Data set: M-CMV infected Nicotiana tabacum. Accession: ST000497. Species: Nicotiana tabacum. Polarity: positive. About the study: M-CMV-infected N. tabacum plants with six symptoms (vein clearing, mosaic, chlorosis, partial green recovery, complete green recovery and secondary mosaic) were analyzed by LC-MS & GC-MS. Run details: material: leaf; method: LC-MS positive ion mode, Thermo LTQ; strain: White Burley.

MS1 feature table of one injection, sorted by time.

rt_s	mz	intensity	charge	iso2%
176	239.2	2.0e4	-	-
176	127.1	1.3e4	-	-
176	423.2	5.2e4	1	-
176	240.2	2.3e4	-	-
176	215.1	2.0e4	-	-
176	445.3	6.4e4	1	21
177	262.9	5.4e4	1	-
177	354.2	2.2e4	-	-
177	262.2	1.7e4	-	-
177	129.1	1.6e4	-	-
177	360.1	6.6e4	1	-
177	404.2	3.4e4	-	-
177	211.1	1.5e4	-	-
178	116.0	5.9e4	-	-
178	399.4	5.1e4	-	-
178	90.1	4.1e4	-	-
178	270.2	3.7e4	-	-
178	434.1	2.0e4	-	-
178	536.2	1.4e4	-	-
178	214.2	1.3e4	-	-
178	207.1	1.3e4	-	-
178	195.0	4.8e4	-	-
178	86.3	3.2e4	-	-
178	758.5	2.0e4	-	-
178	364.2	1.8e4	-	-
178	369.3	1.7e4	-	-
178	117.0	1.5e4	-	-
178	292.3	1.5e4	-	-
178	317.2	1.3e4	-	-
179	431.5	4.1e4	-	-
179	426.2	2.7e4	-	-
179	283.3	1.7e4	-	-
179	359.3	1.9e4	-	-
179	376.0	1.7e4	-	-
179	82.2	1.7e4	-	-
179	413.4	1.6e4	-	-
179	277.2	5.9e4	-	-
179	522.0	5.6e4	-	-
179	587.9	2.2e4	-	-
179	367.4	2.0e4	-	-
179	412.1	2.0e4	-	-
179	330.1	1.9e4	-	-
179	601.7	1.9e4	-	-
179	635.6	1.6e4	-	-
179	368.8	1.4e4	-	-
179	633.9	1.3e4	-	-
180	303.8	6.7e4	-	-
180	275.3	6.6e4	-	-
180	523.8	6.0e4	-	-
180	277.7	5.5e4	-	-
180	374.2	3.4e4	-	-
180	509.3	3.2e4	-	-
180	629.0	3.2e4	-	-
180	375.1	3.1e4	-	-
180	627.2	2.9e4	-	-
180	574.1	2.5e4	-	-
180	600.5	2.4e4	-	-
180	512.8	2.4e4	-	-
180	521.1	2.3e4	-	-
180	315.3	2.0e4	-	-
180	788.0	1.9e4	-	-
180	443.3	1.9e4	-	-
180	592.2	1.9e4	-	-
180	306.1	1.8e4	-	-
180	590.2	1.5e4	-	-
180	504.1	1.5e4	-	-
180	789.6	1.4e4	-	-
180	585.9	1.3e4	-	-
180	351.3	3.4e4	-	-
180	274.2	2.7e4	-	-
180	132.1	2.6e4	-	-
180	376.4	2.5e4	-	-
180	415.8	2.2e4	-	-
180	595.1	2.2e4	-	-
180	305.2	2.0e4	-	-
180	572.0	1.8e4	-	-
180	573.3	1.5e4	-	-
180	576.0	1.4e4	-	-
180	759.5	1.3e4	-	-
181	346.1	2.9e4	-	-
181	629.9	2.8e4	-	-
181	580.4	2.6e4	1	-
181	328.0	2.1e4	-	-
181	376.9	1.9e4	-	-
181	568.1	1.7e4	-	-
181	631.3	1.4e4	-	-
181	386.1	1.4e4	-	-
181	469.4	1.3e4	-	-
181	387.1	5.3e4	-	-
181	409.4	4.6e4	1	-
181	188.1	4.6e4	-	-
181	464.5	2.4e4	-	-
181	441.2	2.0e4	-	-
181	569.2	1.8e4	-	-
181	481.2	1.3e4	-	-
181	546.2	1.3e4	-	-
181	602.8	1.3e4	-	-
181	442.1	1.3e4	-	-
182	220.1	4.7e4	-	-
182	416.2	2.2e4	-	-
182	440.3	2.2e4	-	-
182	439.3	1.7e4	-	-
182	403.2	1.6e4	-	-
182	762.5	1.5e4	-	-
182	498.2	1.3e4	-	-
182	559.4	1.3e4	-	-
182	212.2	5.5e4	-	-
182	415.1	4.5e4	-	-
182	392.1	4.3e4	-	-
182	519.3	3.3e4	1	-
182	313.2	2.9e4	-	-
182	148.0	2.4e4	-	-
182	393.1	2.4e4	-	-
182	553.9	2.4e4	-	-
182	312.2	1.4e4	-	-
182	308.2	1.3e4	-	-
182	142.1	6.0e4	-	-
182	454.4	3.3e4	1	-
182	389.2	2.2e4	-	-
182	314.2	2.1e4	-	-
182	281.2	2.0e4	-	-
182	553.1	1.6e4	-	-
182	505.4	1.5e4	-	-
182	446.3	1.3e4	-	-
182	282.1	1.3e4	-	-
183	405.5	3.4e4	-	-
183	606.0	1.9e4	-	-
183	250.1	1.4e4	-	-
183	411.3	7.1e4	1	-
183	84.0	6.7e4	-	-
183	190.1	5.6e4	-	-
183	209.2	3.7e4	-	-
183	260.1	2.3e4	-	-
183	193.2	1.5e4	-	-
183	311.2	1.4e4	-	-
184	330.3	2.3e4	-	-
184	517.7	1.4e4	-	-
184	178.1	2.1e4	-	-
184	268.3	1.3e4	-	-
185	138.1	6.2e4	-	-
185	443.4	4.8e4	1	-
185	375.3	3.7e4	1	-
185	256.2	2.6e4	-	-
185	294.4	2.3e4	-	-
185	758.6	1.9e4	-	-
185	258.1	1.8e4	-	-
185	511.1	1.3e4	-	-
185	295.4	5.4e4	-	-
185	252.2	4.7e4	-	-
185	167.0	3.4e4	-	-
185	429.4	2.8e4	1	-
185	145.0	2.6e4	-	-
185	408.3	2.2e4	-	-
185	191.1	2.1e4	-	-
185	125.0	1.6e4	-	-
185	438.3	1.4e4	-	-
185	307.3	2.2e4	-	-
186	496.4	5.2e4	-	-
186	497.4	4.1e4	1	-
186	333.3	1.9e4	-	-
186	319.2	1.5e4	-	-
186	284.2	1.4e4	-	-
187	317.3	7.4e4	-	-
187	339.3	4.5e4	-	-
187	318.3	3.8e4	-	-
187	340.3	2.9e4	-	-
187	316.5	2.1e4	-	-
187	334.2	2.0e4	-	-
187	223.2	1.9e4	-	-
187	129.1	1.7e4	-	-
187	668.8	1.7e4	-	-
187	266.2	6.0e4	-	-
187	290.3	3.1e4	-	-
187	293.2	1.3e4	-	-
188	423.3	6.4e4	1	-
188	346.3	5.5e4	-	-
188	347.4	3.9e4	-	-
188	418.2	3.8e4	1	-
188	568.3	2.0e4	-	-
189	442.5	2.0e4	-	-
189	596.5	1.7e4	-	-
189	242.2	1.5e4	-	-
189	355.3	1.3e4	-	-
190	559.4	7.0e4	1	9
190	340.2	5.5e4	1	-
190	553.6	4.1e4	-	-
190	271.3	3.1e4	-	-
190	257.2	2.5e4	-	-
190	390.5	2.3e4	-	-
190	267.2	2.0e4	-	-
190	395.3	1.5e4	-	-
190	441.7	1.3e4	-	-
190	432.3	3.9e4	1	-
190	345.3	1.9e4	-	-
190	431.5	1.9e4	-	-
190	356.0	1.7e4	-	-
190	177.1	1.4e4	-	-
190	335.4	1.3e4	-	-
190	176.1	5.3e4	-	-
190	295.9	4.3e4	-	-
190	437.3	2.0e4	-	-
190	495.2	1.4e4	-	-
191	371.3	3.4e4	1	-
191	400.4	2.7e4	-	-
191	366.3	2.6e4	-	-
191	114.1	2.1e4	-	-
191	315.2	1.3e4	-	-
191	280.1	6.5e4	-	-
191	193.1	5.1e4	-	-
191	487.1	2.0e4	-	-
191	552.3	1.7e4	-	-
191	323.3	1.6e4	-	-
192	554.1	5.5e4	1	14
192	600.5	2.6e4	-	-
192	222.1	2.1e4	-	-
193	688.3	6.5e4	1	13
193	517.0	2.2e4	-	-
193	378.8	2.4e4	-	-
193	470.9	1.6e4	-	-
193	710.7	1.6e4	-	-
193	418.2	1.3e4	-	-
193	139.1	7.5e4	-	-
193	171.1	4.9e4	-	-
193	704.3	4.3e4	1	-
193	448.2	3.8e4	-	-
193	156.1	3.1e4	-	-
193	451.7	2.5e4	-	-
193	313.3	2.5e4	-	-
193	336.0	2.3e4	-	-
193	353.3	1.3e4	-	-
194	511.6	2.4e4	-	-
194	540.2	2.4e4	-	-
194	298.1	2.4e4	-	-
194	262.2	2.3e4	-	-
194	299.1	2.2e4	-	-
194	82.3	1.9e4	-	-
194	379.3	1.7e4	-	-
194	872.0	1.6e4	1	-
194	426.2	1.7e4	-	-
194	855.4	1.6e4	-	-
195	278.5	4.5e4	-	-
195	359.2	2.2e4	-	-
195	489.5	1.5e4	-	-
195	557.6	1.4e4	-	-
195	214.1	4.3e4	-	-
195	552.6	1.4e4	1	-
195	518.8	2.8e4	-	-
195	231.1	2.3e4	-	-
195	577.7	2.0e4	-	-
195	472.4	1.8e4	-	-
195	346.3	1.8e4	-	-
195	603.8	1.5e4	-	-
195	492.3	1.5e4	-	-
195	493.3	1.3e4	-	-
195	494.3	1.3e4	1	-
196	347.4	4.5e4	-	-
196	434.3	2.7e4	-	-
196	348.2	2.6e4	-	-
196	216.2	2.3e4	-	-
196	516.4	1.9e4	-	-
196	473.5	1.9e4	1	-
196	293.3	1.5e4	-	-
196	405.3	1.5e4	-	-
196	945.4	1.4e4	-	-
196	517.7	1.3e4	-	-
196	172.1	7.2e4	-	-
196	423.3	4.1e4	-	-
196	226.2	3.0e4	-	-
196	194.1	2.5e4	-	-
196	222.1	1.6e4	-	-
196	452.1	1.6e4	-	-
196	292.2	1.5e4	-	-
196	352.1	1.4e4	-	-
196	253.4	1.4e4	-	-
196	354.3	1.3e4	-	-
197	540.2	3.9e4	1	-
197	487.1	3.2e4	1	-
197	630.7	3.0e4	-	-
197	240.1	5.6e4	-	-
197	296.1	4.0e4	-	-
197	262.2	2.0e4	-	-
197	297.1	1.5e4	-	-
198	268.1	6.1e4	1	-
198	438.2	2.9e4	1	-
198	273.2	2.2e4	-	-
198	458.2	1.8e4	-	-
198	250.2	1.8e4	-	-
198	459.3	1.3e4	-	-
198	219.0	7.6e4	-	-
198	295.4	5.1e4	-	-
198	160.2	2.4e4	-	-
198	503.1	1.6e4	-	-
198	437.8	1.5e4	-	-
198	644.1	1.5e4	1	-
198	249.1	1.4e4	-	-
198	481.4	2.9e4	1	-
198	244.1	1.8e4	-	-
198	361.3	1.6e4	-	-
199	247.1	3.7e4	-	-
199	374.3	3.4e4	-	-
199	221.1	1.7e4	-	-
199	375.2	1.7e4	-	-
199	225.1	7.1e4	-	-
199	463.5	2.0e4	-	-
199	379.4	1.5e4	-	-
199	337.3	1.3e4	-	-
200	462.5	2.5e4	-	-
200	343.4	6.3e4	-	-
200	406.2	1.5e4	-	-
201	302.2	5.8e4	-	-
201	704.3	3.8e4	-	-
201	390.6	2.0e4	-	-
201	332.3	1.7e4	-	-
201	578.6	1.3e4	-	-
201	704.2	6.7e4	1	14
201	364.3	4.5e4	1	-
201	316.3	2.4e4	-	-
201	307.3	2.4e4	-	-
201	395.2	1.6e4	-	-
201	282.2	1.4e4	-	-
201	315.3	3.9e4	-	-
201	98.8	2.9e4	-	-
201	223.1	1.9e4	-	-
201	520.1	1.6e4	-	-
202	129.0	2.2e4	-	-
202	352.2	1.7e4	-	-
202	286.4	1.3e4	-	-
203	564.5	7.2e4	1	-
203	268.2	2.8e4	-	-
203	294.3	2.4e4	-	-
203	256.2	2.4e4	-	-
203	273.2	1.5e4	-	-
203	343.3	5.3e4	-	-
203	235.1	5.1e4	-	-
203	229.1	4.8e4	-	-
203	262.2	3.1e4	-	-
203	296.2	2.8e4	-	-
203	258.2	2.5e4	-	-
203	115.1	2.1e4	-	-
203	230.1	2.1e4	-	-
203	158.2	1.9e4	-	-
203	263.2	1.8e4	-	-
203	839.6	1.8e4	-	-
203	329.4	1.6e4	-	-
203	853.6	1.6e4	-	-
203	471.4	1.3e4	-	-
204	295.7	4.9e4	-	-
204	162.1	2.2e4	-	-
204	560.3	1.6e4	-	-
204	452.1	1.4e4	-	-
204	252.1	5.2e4	-	-
204	257.2	4.0e4	-	-
204	429.4	2.7e4	-	-
204	435.6	1.9e4	-	-
204	253.2	1.8e4	-	-
204	536.6	1.7e4	1	-
204	255.3	1.7e4	-	-
204	117.1	1.6e4	-	-
204	519.0	1.5e4	-	-
204	431.6	1.4e4	-	-
204	451.4	1.4e4	-	-
204	430.4	1.3e4	-	-
205	538.2	4.3e4	1	-
205	85.1	3.5e4	-	-
205	187.0	3.4e4	-	-
205	92.3	3.3e4	-	-
205	535.6	1.9e4	-	-
205	543.2	1.8e4	1	-
205	431.3	1.6e4	-	-
205	157.1	1.6e4	-	-
205	251.2	1.6e4	-	-
205	330.4	1.6e4	-	-
205	507.4	1.4e4	-	-
205	118.0	4.9e4	-	-
205	305.2	3.4e4	-	-
205	246.1	2.5e4	-	-
205	119.0	2.2e4	-	-
205	552.1	2.0e4	-	-
205	284.1	1.7e4	-	-
205	333.3	1.3e4	-	-
205	412.1	1.7e4	-	-
205	384.3	1.6e4	-	-
205	644.0	1.3e4	-	-
206	718.3	1.6e4	1	-
206	444.2	1.6e4	-	-
206	717.2	1.5e4	-	-
206	296.8	1.5e4	-	-
206	908.6	1.4e4	-	-
206	685.7	1.3e4	1	-
206	390.5	2.5e4	-	-
207	303.2	4.9e4	-	-
207	300.4	4.9e4	-	-
207	344.4	4.4e4	-	-
207	238.1	2.7e4	-	-
207	325.3	2.4e4	-	-
207	345.4	2.4e4	-	-
207	224.1	2.4e4	-	-
207	297.2	1.9e4	-	-
207	443.3	1.8e4	-	-
207	211.0	1.8e4	-	-
